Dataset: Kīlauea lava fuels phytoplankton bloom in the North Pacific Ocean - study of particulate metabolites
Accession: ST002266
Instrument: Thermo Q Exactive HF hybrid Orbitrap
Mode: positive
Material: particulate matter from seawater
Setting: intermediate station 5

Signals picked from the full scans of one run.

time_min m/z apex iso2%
3.63 432.281 1.7e6 3
3.68 199.988 1.0e6 -
3.70 199.988 1.1e6 -
3.84 199.988 1.1e6 -
3.89 214.089 4.0e7 5
3.89 158.027 1.9e6 -
3.89 141.000 1.3e6 -
3.92 199.988 1.1e6 -
4.05 199.988 1.1e6 -
4.14 476.307 1.4e6 3
4.24 199.988 1.1e6 -
4.25 383.153 2.7e6 4
4.29 199.988 1.2e6 -
4.32 95.050 9.7e5 -
4.41 199.988 1.1e6 -
4.53 199.988 1.2e6 -
4.77 199.988 1.2e6 -
4.90 199.988 1.1e6 -
4.95 182.108 1.2e6 -
4.95 171.568 9.9e5 -
4.96 181.102 6.9e6 1
4.96 134.090 1.7e6 6
4.96 135.097 1.1e6 -
4.96 151.055 9.4e5 -
5.17 199.988 1.1e6 -
5.30 199.988 1.1e6 -
5.76 199.988 1.1e6 -
5.86 199.988 1.1e6 -
6.02 199.988 1.1e6 -
6.19 143.040 2.3e6 -
6.19 199.988 1.0e6 -
6.41 118.065 5.1e6 -
6.41 188.062 2.4e6 -
6.50 200.147 1.5e6 -
6.57 167.013 9.0e6 -
6.57 154.990 4.9e6 -
6.61 199.988 1.0e6 -
6.69 97.992 3.9e6 -
6.71 199.988 1.0e6 -
7.33 164.067 1.0e6 -
